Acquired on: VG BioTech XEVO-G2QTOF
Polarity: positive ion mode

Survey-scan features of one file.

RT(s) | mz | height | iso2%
173 | 1089.765 | 2.0e2 | -
173 | 163.076 | 1.7e2 | -
173 | 1419.363 | 1.6e2 | -
173 | 723.205 | 1.4e2 | -
173 | 722.183 | 1.4e2 | -
173 | 720.180 | 1.2e2 | -
174 | 190.086 | 4.0e2 | -
174 | 111.019 | 3.1e2 | -
174 | 747.164 | 3.0e2 | -
174 | 659.164 | 2.6e2 | -
174 | 169.974 | 2.3e2 | -
174 | 531.111 | 2.3e2 | -
175 | 745.151 | 2.3e2 | -
175 | 513.107 | 1.6e2 | -
177 | 110.022 | 2.3e2 | -
177 | 466.116 | 1.6e2 | -
177 | 341.071 | 1.3e2 | -
178 | 327.112 | 3.3e2 | -
178 | 762.100 | 2.0e2 | -
178 | 295.064 | 4.0e2 | -
178 | 708.193 | 4.0e2 | -
178 | 356.105 | 3.4e2 | -
178 | 396.132 | 3.1e2 | -
178 | 135.043 | 2.9e2 | -
178 | 175.058 | 1.7e2 | -
178 | 165.089 | 1.7e2 | -
178 | 153.053 | 1.7e2 | -
178 | 327.099 | 1.5e2 | -
178 | 111.044 | 1.4e2 | -
178 | 400.160 | 1.2e2 | -
179 | 387.154 | 3.5e2 | -
179 | 139.037 | 2.9e2 | -
179 | 186.956 | 2.8e2 | -
179 | 578.160 | 2.1e2 | -
179 | 370.089 | 1.6e2 | -
179 | 323.129 | 1.2e2 | -
179 | 180.101 | 2.9e2 | -
179 | 199.987 | 2.1e2 | -
179 | 157.049 | 2.0e2 | -
179 | 371.102 | 1.6e2 | -
179 | 693.176 | 1.6e2 | -
179 | 398.141 | 1.5e2 | -
179 | 308.096 | 1.2e2 | -
180 | 130.965 | 4.1e2 | -
180 | 577.153 | 3.0e2 | -
180 | 128.948 | 2.2e2 | -
180 | 113.963 | 1.8e2 | -
180 | 143.043 | 1.7e2 | -
180 | 341.139 | 3.5e2 | -
180 | 127.073 | 2.3e2 | -
181 | 596.159 | 1.7e2 | -
181 | 169.084 | 1.5e2 | -
181 | 339.105 | 1.3e2 | -
181 | 120.082 | 1.1e2 | -
181 | 447.106 | 1.7e2 | -
181 | 130.049 | 1.5e2 | -
181 | 130.159 | 3.4e2 | -
181 | 535.148 | 2.3e2 | -
181 | 128.952 | 2.1e2 | -
181 | 102.013 | 2.0e2 | -
181 | 726.234 | 1.6e2 | -
181 | 171.995 | 1.5e2 | -
182 | 693.201 | 4.3e2 | -
182 | 347.129 | 3.7e2 | -
182 | 403.096 | 1.3e2 | -
182 | 691.172 | 3.3e2 | -
182 | 408.019 | 1.5e2 | -
183 | 145.060 | 2.7e2 | -
183 | 1063.305 | 2.2e2 | -
183 | 1118.187 | 1.7e2 | -
185 | 1116.217 | 4.3e2 | -
185 | 499.118 | 4.0e2 | -
185 | 601.078 | 2.9e2 | -
185 | 173.130 | 1.8e2 | -
186 | 728.663 | 2.6e2 | -
186 | 543.647 | 2.5e2 | -
186 | 377.082 | 1.6e2 | -
186 | 1115.192 | 1.5e2 | -
187 | 731.178 | 3.1e2 | -
187 | 270.006 | 2.3e2 | -
187 | 1088.235 | 1.7e2 | -
188 | 378.209 | 4.0e2 | -
188 | 551.125 | 4.0e2 | -
188 | 153.091 | 3.9e2 | -
188 | 763.127 | 3.0e2 | -
188 | 762.110 | 2.8e2 | -
188 | 561.100 | 2.8e2 | -
188 | 1116.172 | 2.4e2 | -
188 | 601.088 | 2.3e2 | -
188 | 498.017 | 1.2e2 | -
189 | 179.033 | 4.0e2 | -
189 | 461.226 | 2.7e2 | -
189 | 763.098 | 2.4e2 | -
189 | 498.002 | 2.0e2 | -
189 | 288.013 | 1.8e2 | -
189 | 345.138 | 1.4e2 | -
190 | 757.218 | 2.7e2 | -
190 | 372.163 | 2.6e2 | -
190 | 149.930 | 1.2e2 | -
190 | 536.142 | 3.0e2 | -
